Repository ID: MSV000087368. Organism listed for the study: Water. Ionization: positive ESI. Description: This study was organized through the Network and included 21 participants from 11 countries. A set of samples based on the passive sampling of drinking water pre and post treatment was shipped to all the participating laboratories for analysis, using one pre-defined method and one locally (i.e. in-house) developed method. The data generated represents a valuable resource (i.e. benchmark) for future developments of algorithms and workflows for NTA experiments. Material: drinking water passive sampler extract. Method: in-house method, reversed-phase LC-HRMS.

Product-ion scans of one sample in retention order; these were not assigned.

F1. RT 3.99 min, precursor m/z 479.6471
91.053, int 5
105.068, int 4
195.088, int 7
196.099, int 43
197.103, int 6
211.123, int 100
211.163, int 4
212.124, int 15
347.201, int 6
363.175, int 7

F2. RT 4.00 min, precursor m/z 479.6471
91.053, int 6
93.067, int 4
105.068, int 5
195.088, int 8
196.099, int 46
197.103, int 6
211.123, int 100
212.124, int 14
347.201, int 7
363.175, int 9

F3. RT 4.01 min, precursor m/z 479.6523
86.058, int 5
91.053, int 8
105.068, int 6
195.088, int 8
196.099, int 44
197.103, int 6
211.123, int 100
212.124, int 15
347.201, int 9
363.175, int 12

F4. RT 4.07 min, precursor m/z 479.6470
91.053, int 82
93.067, int 62
99.042, int 56
105.068, int 73
121.062, int 56
128.060, int 59
211.123, int 100
347.201, int 69
363.175, int 86
401.249, int 94

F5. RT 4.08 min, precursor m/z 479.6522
91.053, int 92
93.067, int 74
105.068, int 80
115.054, int 59
128.060, int 61
133.086, int 78
133.098, int 57
211.123, int 94
363.175, int 71
401.249, int 100

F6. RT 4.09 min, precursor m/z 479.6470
89.058, int 89
91.053, int 94
93.067, int 77
105.068, int 87
119.084, int 74
128.060, int 71
133.086, int 100
145.100, int 71
211.123, int 80
401.249, int 88

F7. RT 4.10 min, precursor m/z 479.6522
89.058, int 86
91.053, int 100
93.067, int 60
105.068, int 75
119.084, int 62
133.086, int 94
133.098, int 65
145.100, int 62
211.123, int 71
401.249, int 71

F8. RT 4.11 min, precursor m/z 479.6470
86.058, int 56
89.058, int 84
91.053, int 92
93.067, int 64
105.068, int 81
119.084, int 56
133.086, int 100
133.098, int 59
145.099, int 58
211.123, int 56

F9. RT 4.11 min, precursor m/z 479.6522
89.058, int 75
91.053, int 100
93.067, int 71
105.068, int 79
119.084, int 58
123.080, int 63
128.060, int 59
133.086, int 87
133.098, int 65
211.123, int 65

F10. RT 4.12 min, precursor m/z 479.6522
91.053, int 100
93.067, int 63
99.042, int 65
105.068, int 80
107.084, int 66
119.084, int 64
121.047, int 62
121.062, int 69
123.080, int 59
133.086, int 61

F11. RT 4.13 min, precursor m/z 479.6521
91.053, int 100
93.067, int 68
99.042, int 61
105.068, int 81
115.054, int 63
119.084, int 63
121.051, int 58
121.062, int 64
128.060, int 67
145.099, int 60

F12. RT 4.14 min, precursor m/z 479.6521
91.053, int 100
93.067, int 70
99.042, int 69
105.068, int 81
115.054, int 60
119.084, int 77
121.051, int 60
121.062, int 65
128.060, int 59
133.098, int 59

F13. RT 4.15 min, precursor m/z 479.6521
91.053, int 100
93.067, int 66
99.042, int 66
105.068, int 81
115.054, int 59
119.084, int 55
121.062, int 58
128.060, int 55
145.099, int 56
161.094, int 55

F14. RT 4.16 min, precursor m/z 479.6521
91.053, int 100
93.067, int 74
99.042, int 64
105.068, int 88
115.054, int 58
119.084, int 63
121.051, int 58
121.062, int 64
128.060, int 63
145.099, int 59

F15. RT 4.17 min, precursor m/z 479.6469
91.053, int 96
93.067, int 81
99.042, int 78
105.068, int 100
107.084, int 60
119.084, int 75
121.062, int 66
123.080, int 65
128.060, int 84
145.099, int 59

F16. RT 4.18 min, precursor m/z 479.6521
79.052, int 64
91.053, int 100
93.067, int 58
99.042, int 72
105.068, int 80
107.084, int 57
119.084, int 67
121.062, int 58
131.083, int 57
145.099, int 63

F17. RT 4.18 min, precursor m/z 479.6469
77.036, int 59
79.052, int 58
91.053, int 88
93.067, int 67
99.042, int 62
105.068, int 100
115.054, int 60
119.084, int 63
123.080, int 58
135.081, int 57

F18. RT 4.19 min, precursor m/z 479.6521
79.052, int 72
91.053, int 96
93.067, int 88
99.042, int 65
105.068, int 100
115.054, int 62
119.084, int 83
121.062, int 74
128.060, int 66
177.099, int 67

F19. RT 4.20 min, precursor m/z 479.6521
69.032, int 63
91.053, int 100
93.067, int 68
99.042, int 70
105.068, int 94
119.084, int 67
121.051, int 63
121.062, int 60
128.060, int 73
177.099, int 65

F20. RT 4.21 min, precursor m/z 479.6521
91.053, int 100
93.067, int 62
99.042, int 70
105.068, int 80
107.084, int 64
115.054, int 60
119.084, int 63
121.051, int 58
121.062, int 62
145.099, int 69

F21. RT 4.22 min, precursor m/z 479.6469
91.053, int 100
93.067, int 74
99.042, int 74
105.068, int 76
115.054, int 60
119.084, int 66
121.051, int 56
128.060, int 61
161.094, int 56
179.116, int 60

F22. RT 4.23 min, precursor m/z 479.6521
91.053, int 100
93.067, int 80
99.042, int 85
105.068, int 86
115.054, int 67
119.084, int 68
128.060, int 75
145.099, int 69
179.116, int 71
372.167, int 90

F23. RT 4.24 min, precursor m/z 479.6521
69.032, int 58
91.053, int 95
93.067, int 69
99.042, int 72
105.068, int 85
119.084, int 58
121.062, int 57
179.116, int 76
231.150, int 64
372.167, int 100

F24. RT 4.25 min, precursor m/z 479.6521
91.053, int 82
93.067, int 60
99.042, int 57
105.068, int 61
107.084, int 53
115.054, int 59
128.060, int 54
179.116, int 71
231.150, int 66
372.167, int 100

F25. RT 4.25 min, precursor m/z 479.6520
69.032, int 55
91.053, int 92
93.067, int 56
99.042, int 62
105.068, int 66
115.054, int 51
128.060, int 52
179.116, int 71
231.150, int 65
372.167, int 100

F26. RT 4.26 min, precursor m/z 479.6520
69.032, int 57
91.053, int 100
93.067, int 56
99.042, int 66
105.068, int 77
119.084, int 58
145.099, int 58
179.116, int 77
231.150, int 59
372.167, int 90

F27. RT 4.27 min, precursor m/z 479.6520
79.052, int 50
91.053, int 100
99.042, int 48
105.068, int 74
109.062, int 48
119.084, int 54
121.062, int 48
128.060, int 56
179.116, int 55
372.167, int 63

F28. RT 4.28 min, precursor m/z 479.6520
91.053, int 100
93.067, int 63
99.042, int 60
105.068, int 85
109.062, int 60
115.054, int 58
119.084, int 67
121.062, int 64
145.099, int 57
179.116, int 58

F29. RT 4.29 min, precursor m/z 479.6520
69.032, int 58
91.053, int 100
93.067, int 61
99.042, int 62
105.068, int 75
109.062, int 56
119.084, int 60
128.060, int 62
145.099, int 57
180.080, int 59

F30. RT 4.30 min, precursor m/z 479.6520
69.032, int 52
79.052, int 63
91.053, int 100
93.067, int 65
99.042, int 52
105.068, int 77
119.084, int 57
123.080, int 56
128.060, int 56
145.099, int 60

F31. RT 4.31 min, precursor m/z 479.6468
91.053, int 100
93.067, int 70
99.042, int 59
105.068, int 79
115.054, int 64
119.084, int 55
121.051, int 58
128.060, int 54
135.080, int 54
145.099, int 55

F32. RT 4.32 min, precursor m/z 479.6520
91.053, int 100
93.067, int 57
99.042, int 59
105.068, int 77
107.084, int 55
109.065, int 55
115.054, int 59
119.084, int 60
121.051, int 64
128.060, int 57

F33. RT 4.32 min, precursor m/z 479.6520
79.052, int 61
91.053, int 100
93.067, int 64
99.042, int 60
105.068, int 83
119.084, int 74
121.047, int 57
121.062, int 60
128.060, int 58
145.099, int 60

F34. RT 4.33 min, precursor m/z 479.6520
79.052, int 56
91.053, int 100
93.067, int 69
99.042, int 69
105.068, int 96
107.084, int 60
115.054, int 68
119.084, int 70
128.060, int 63
135.080, int 58

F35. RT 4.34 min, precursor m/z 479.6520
91.053, int 100
93.067, int 60
99.042, int 55
105.068, int 75
107.084, int 58
109.062, int 55
115.054, int 60
121.051, int 55
121.062, int 55
145.099, int 57

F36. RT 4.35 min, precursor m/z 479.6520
79.052, int 52
91.053, int 100
93.067, int 54
105.068, int 74
115.054, int 58
119.084, int 56
121.047, int 56
121.062, int 56
123.080, int 53
128.060, int 53

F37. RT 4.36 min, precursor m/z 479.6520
91.053, int 100
93.067, int 65
105.068, int 87
107.084, int 54
115.054, int 56
119.084, int 68
123.080, int 54
146.022, int 65
213.103, int 59
231.113, int 67

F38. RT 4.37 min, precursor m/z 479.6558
79.053, int 56
91.054, int 100
93.068, int 58
105.069, int 83
115.055, int 56
119.085, int 63
121.063, int 55
133.099, int 54
146.023, int 71
231.115, int 66

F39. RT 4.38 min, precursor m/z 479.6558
79.053, int 70
91.054, int 100
93.068, int 89
99.043, int 72
105.069, int 89
115.055, int 79
119.085, int 67
123.081, int 68
146.023, int 82
231.115, int 81

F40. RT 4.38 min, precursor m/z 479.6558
79.053, int 64
91.054, int 100
93.068, int 68
99.043, int 65
105.069, int 80
115.055, int 62
119.085, int 73
128.061, int 63
146.023, int 81
213.104, int 69

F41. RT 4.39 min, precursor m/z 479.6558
79.053, int 60
91.054, int 100
93.068, int 60
99.043, int 61
105.069, int 86
107.085, int 60
115.055, int 53
119.085, int 64
128.061, int 60
146.023, int 71

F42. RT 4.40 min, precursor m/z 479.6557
91.054, int 100
93.068, int 76
105.069, int 91
107.085, int 65
115.055, int 65
119.085, int 61
121.052, int 58
121.063, int 59
128.061, int 58
145.101, int 56

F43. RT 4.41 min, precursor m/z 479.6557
79.053, int 66
89.058, int 66
91.054, int 100
93.068, int 69
99.043, int 59
105.069, int 91
119.085, int 62
121.063, int 60
128.061, int 61
133.087, int 67

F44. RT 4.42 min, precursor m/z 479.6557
89.058, int 71
91.054, int 94
93.068, int 100
105.069, int 74
109.063, int 67
119.085, int 69
121.063, int 63
123.081, int 61
128.061, int 69
133.087, int 73

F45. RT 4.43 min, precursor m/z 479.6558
89.058, int 59
91.054, int 100
93.068, int 69
105.069, int 83
107.085, int 62
115.055, int 61
123.081, int 59
133.087, int 81
133.099, int 59
145.101, int 61

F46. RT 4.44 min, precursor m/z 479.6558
91.054, int 100
93.068, int 71
99.043, int 64
105.069, int 73
107.085, int 56
115.055, int 54
119.085, int 54
121.063, int 56
123.081, int 54
133.087, int 63

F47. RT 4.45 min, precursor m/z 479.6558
91.054, int 100
93.068, int 69
105.069, int 90
107.085, int 65
115.055, int 68
119.085, int 70
121.052, int 71
121.063, int 65
128.061, int 71
133.087, int 66

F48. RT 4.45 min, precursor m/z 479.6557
91.054, int 100
93.068, int 64
99.043, int 58
105.069, int 79
115.055, int 55
119.085, int 63
121.052, int 59
121.063, int 68
123.081, int 59
161.095, int 56

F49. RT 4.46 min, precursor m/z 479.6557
91.054, int 100
93.068, int 70
99.043, int 76
105.069, int 98
115.055, int 66
119.085, int 76
121.052, int 71
121.063, int 67
165.088, int 73
372.170, int 76

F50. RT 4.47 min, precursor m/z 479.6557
91.054, int 100
93.068, int 71
105.069, int 79
119.085, int 66
121.052, int 60
121.063, int 62
123.081, int 62
165.088, int 86
231.151, int 63
372.170, int 88

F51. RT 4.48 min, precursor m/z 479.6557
91.054, int 74
93.068, int 69
105.069, int 78
107.085, int 55
119.085, int 65
121.063, int 55
128.061, int 55
165.088, int 99
231.146, int 58
372.170, int 100

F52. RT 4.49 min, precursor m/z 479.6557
91.054, int 85
93.068, int 54
99.043, int 53
105.069, int 81
119.085, int 58
123.081, int 57
128.061, int 58
165.088, int 99
231.151, int 56
372.170, int 100

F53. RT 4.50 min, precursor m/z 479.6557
91.054, int 78
93.068, int 57
99.043, int 45
105.069, int 61
107.085, int 48
119.085, int 55
123.081, int 45
165.088, int 100
231.151, int 48
372.170, int 83

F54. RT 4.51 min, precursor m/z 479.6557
79.053, int 47
91.054, int 71
93.068, int 55
105.069, int 73
119.085, int 49
121.052, int 49
128.061, int 52
165.088, int 100
179.118, int 50
372.170, int 74

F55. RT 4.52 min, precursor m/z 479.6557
83.085, int 56
91.054, int 99
93.068, int 64
99.043, int 62
105.069, int 74
119.085, int 66
128.061, int 58
133.099, int 57
165.088, int 100
372.170, int 85

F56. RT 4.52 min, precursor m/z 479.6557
83.085, int 68
91.054, int 94
93.068, int 70
99.043, int 69
105.069, int 100
107.085, int 68
109.066, int 63
119.085, int 66
165.088, int 77
372.170, int 97

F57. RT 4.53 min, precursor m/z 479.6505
83.085, int 56
91.054, int 77
93.068, int 58
105.069, int 63
115.055, int 54
119.085, int 56
179.118, int 60
182.190, int 56
231.151, int 63
372.170, int 100

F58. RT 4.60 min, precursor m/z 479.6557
91.054, int 90
99.043, int 66
105.069, int 78
107.085, int 61
119.085, int 60
121.052, int 64
123.081, int 63
128.061, int 60
231.146, int 64
372.170, int 100

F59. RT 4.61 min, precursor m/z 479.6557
69.033, int 56
91.054, int 100
93.068, int 60
99.043, int 79
105.069, int 78
119.085, int 67
121.052, int 60
121.063, int 61
123.081, int 55
128.061, int 58

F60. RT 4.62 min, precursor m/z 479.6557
91.054, int 100
93.068, int 73
99.043, int 80
105.069, int 92
107.085, int 63
115.055, int 67
119.085, int 73
121.052, int 65
121.063, int 66
173.097, int 60

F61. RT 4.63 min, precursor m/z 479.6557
91.054, int 100
93.068, int 69
99.043, int 86
105.069, int 100
115.055, int 80
119.085, int 69
121.052, int 64
121.063, int 66
123.081, int 67
128.061, int 78

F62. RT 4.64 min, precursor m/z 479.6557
91.054, int 100
93.068, int 69
99.043, int 58
105.069, int 82
107.085, int 56
115.055, int 61
119.085, int 59
121.063, int 56
128.061, int 70
408.210, int 57

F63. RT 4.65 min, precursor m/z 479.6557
91.054, int 100
93.068, int 71
99.043, int 69
105.069, int 91
119.085, int 65
121.052, int 67
121.063, int 75
128.061, int 83
161.095, int 67
446.171, int 82

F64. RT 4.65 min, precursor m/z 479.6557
91.054, int 92
93.068, int 69
99.043, int 64
105.069, int 100
119.085, int 69
121.063, int 65
128.061, int 67
201.057, int 70
408.210, int 64
446.171, int 85

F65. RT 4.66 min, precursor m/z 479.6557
91.054, int 100
93.068, int 67
99.043, int 66
105.069, int 93
119.085, int 73
121.063, int 67
123.081, int 65
128.061, int 72
201.052, int 68
446.171, int 67

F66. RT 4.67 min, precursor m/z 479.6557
91.054, int 100
93.068, int 82
99.043, int 74
105.069, int 90
107.085, int 72
115.055, int 78
121.052, int 74
128.061, int 87
173.060, int 83
201.057, int 87

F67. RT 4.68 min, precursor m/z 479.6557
91.054, int 100
93.068, int 59
99.043, int 64
105.069, int 82
107.085, int 60
115.055, int 66
119.085, int 81
128.061, int 69
173.060, int 64
201.052, int 79

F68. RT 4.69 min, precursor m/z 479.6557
91.054, int 96
93.068, int 74
99.043, int 61
105.069, int 93
109.063, int 65
115.055, int 61
119.085, int 73
121.063, int 74
128.061, int 63
201.052, int 100

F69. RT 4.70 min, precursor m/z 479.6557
91.054, int 100
93.068, int 66
99.043, int 80
105.069, int 91
115.055, int 75
119.085, int 72
121.063, int 64
128.061, int 68
173.060, int 66
201.052, int 90

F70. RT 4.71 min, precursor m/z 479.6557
91.054, int 100
93.068, int 63
99.043, int 64
105.069, int 85
107.085, int 59
115.055, int 64
119.085, int 64
128.061, int 65
145.101, int 57
201.052, int 68

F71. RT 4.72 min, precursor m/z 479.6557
91.054, int 100
93.068, int 75
99.043, int 74
105.069, int 87
115.055, int 73
119.085, int 66
121.052, int 65
121.063, int 66
123.081, int 67
128.061, int 66

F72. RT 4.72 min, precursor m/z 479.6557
91.054, int 100
93.068, int 61
99.043, int 59
105.069, int 73
107.085, int 57
115.055, int 54
119.085, int 70
123.081, int 59
128.061, int 74
133.099, int 55

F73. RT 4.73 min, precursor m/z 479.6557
89.058, int 52
91.054, int 100
93.068, int 74
99.043, int 59
105.069, int 81
115.055, int 63
119.085, int 67
121.063, int 58
128.061, int 69
145.101, int 53

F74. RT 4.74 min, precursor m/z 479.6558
89.058, int 54
91.054, int 100
93.068, int 60
99.043, int 67
105.069, int 74
115.055, int 58
119.085, int 60
121.048, int 52
128.061, int 51
133.099, int 51

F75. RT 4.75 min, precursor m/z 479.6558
91.054, int 100
93.068, int 71
99.043, int 60
105.069, int 90
115.055, int 59
119.085, int 69
121.063, int 59
128.061, int 64
161.095, int 62
179.118, int 61

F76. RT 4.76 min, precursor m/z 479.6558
91.054, int 100
93.068, int 55
99.043, int 63
105.069, int 75
107.085, int 56
115.055, int 56
119.085, int 62
123.081, int 60
128.061, int 60
179.118, int 61

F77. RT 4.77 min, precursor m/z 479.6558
91.054, int 100
93.068, int 61
105.069, int 74
107.085, int 56
109.063, int 58
119.085, int 69
121.063, int 56
128.061, int 63
145.101, int 63
179.118, int 72

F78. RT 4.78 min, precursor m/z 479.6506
91.054, int 100
93.068, int 69
99.043, int 69
105.069, int 96
107.085, int 66
115.055, int 67
119.085, int 84
121.052, int 71
121.063, int 73
179.118, int 69

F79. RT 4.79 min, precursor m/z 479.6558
91.054, int 100
93.068, int 66
99.043, int 54
105.069, int 87
107.085, int 63
119.085, int 68
121.063, int 56
128.061, int 54
145.101, int 54
179.118, int 61

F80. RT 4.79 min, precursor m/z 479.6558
91.054, int 100
93.068, int 70
99.043, int 61
105.069, int 94
107.085, int 70
121.063, int 63
123.081, int 65
128.061, int 65
133.099, int 67
179.118, int 65

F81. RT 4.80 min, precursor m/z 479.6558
77.039, int 57
91.054, int 100
93.068, int 68
99.043, int 60
105.069, int 73
107.085, int 70
119.085, int 63
121.052, int 56
128.061, int 58
133.099, int 58

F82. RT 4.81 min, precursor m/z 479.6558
79.053, int 65
91.054, int 100
93.068, int 88
105.069, int 98
107.085, int 87
115.055, int 68
119.085, int 77
121.063, int 77
133.099, int 83
161.095, int 81

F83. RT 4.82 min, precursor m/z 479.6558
91.054, int 93
93.068, int 62
105.069, int 100
107.085, int 78
115.055, int 66
119.085, int 67
121.063, int 60
128.061, int 58
133.099, int 78
161.095, int 64

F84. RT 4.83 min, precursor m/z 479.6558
79.053, int 60
91.054, int 100
93.068, int 84
105.069, int 95
107.085, int 81
115.055, int 65
119.085, int 73
121.063, int 60
133.099, int 88
161.095, int 71

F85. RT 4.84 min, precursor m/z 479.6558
91.054, int 93
93.068, int 78
99.043, int 70
105.069, int 100
107.085, int 86
115.055, int 64
119.085, int 73
121.063, int 64
133.099, int 82
161.095, int 67

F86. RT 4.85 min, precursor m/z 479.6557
91.054, int 97
93.068, int 74
105.069, int 100
107.085, int 72
115.055, int 60
119.085, int 87
121.063, int 56
128.061, int 62
133.099, int 85
179.118, int 65

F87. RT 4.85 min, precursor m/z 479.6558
91.054, int 100
93.068, int 83
105.069, int 79
107.085, int 77
109.063, int 57
119.085, int 66
128.061, int 64
133.099, int 72
145.101, int 60
179.118, int 71

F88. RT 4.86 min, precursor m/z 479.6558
91.054, int 100
93.068, int 67
105.069, int 86
107.085, int 63
115.055, int 63
119.085, int 64
123.081, int 64
133.099, int 73
161.095, int 65
179.118, int 76

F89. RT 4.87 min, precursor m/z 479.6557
91.054, int 100
93.068, int 71
105.069, int 92
107.085, int 62
109.063, int 60
115.055, int 61
119.085, int 76
121.063, int 64
128.061, int 63
179.118, int 92

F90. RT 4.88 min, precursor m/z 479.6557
91.054, int 100
93.068, int 68
99.043, int 66
105.069, int 79
107.085, int 63
119.085, int 67
123.081, int 61
128.061, int 63
161.095, int 56
179.118, int 72

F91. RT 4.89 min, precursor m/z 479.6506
91.054, int 98
93.068, int 66
105.069, int 88
107.085, int 56
115.055, int 55
119.085, int 68
121.063, int 58
123.081, int 52
128.061, int 59
179.118, int 100

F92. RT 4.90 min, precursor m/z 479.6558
91.054, int 100
93.068, int 67
99.043, int 62
105.069, int 81
109.063, int 55
115.055, int 58
119.085, int 60
123.081, int 55
128.061, int 69
179.118, int 92

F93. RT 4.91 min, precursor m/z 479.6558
91.054, int 97
93.068, int 66
99.043, int 66
105.069, int 94
109.063, int 64
119.085, int 70
123.081, int 60
128.061, int 73
133.099, int 60
179.118, int 100

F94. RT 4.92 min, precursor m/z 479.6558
91.054, int 100
93.068, int 62
105.069, int 71
109.063, int 56
115.055, int 61
119.085, int 65
121.063, int 57
123.081, int 64
145.101, int 61
179.118, int 79

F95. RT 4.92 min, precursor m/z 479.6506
91.054, int 100
93.068, int 80
105.069, int 92
107.085, int 61
109.063, int 66
115.055, int 75
119.085, int 67
121.063, int 59
145.101, int 61
179.118, int 84

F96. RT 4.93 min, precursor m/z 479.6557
91.054, int 100
93.068, int 75
99.043, int 69
105.069, int 91
107.085, int 71
115.055, int 60
119.085, int 77
121.063, int 62
128.061, int 66
179.118, int 84

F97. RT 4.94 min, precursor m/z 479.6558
91.054, int 100
93.068, int 77
105.069, int 85
107.085, int 57
109.063, int 57
119.085, int 63
123.081, int 65
128.061, int 61
145.101, int 57
179.118, int 69

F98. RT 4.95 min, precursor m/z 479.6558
91.054, int 100
93.068, int 75
105.069, int 100
107.085, int 59
115.055, int 67
119.085, int 77
121.063, int 66
128.061, int 70
179.118, int 83
453.344, int 66

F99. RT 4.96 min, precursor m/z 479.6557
91.054, int 100
93.068, int 68
99.043, int 59
105.069, int 90
115.055, int 61
119.085, int 56
128.061, int 57
133.099, int 52
179.118, int 61
453.344, int 97

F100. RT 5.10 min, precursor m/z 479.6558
91.054, int 89
93.068, int 63
98.985, int 100
105.069, int 69
115.055, int 60
119.085, int 69
121.048, int 55
121.063, int 57
123.081, int 52
128.061, int 67
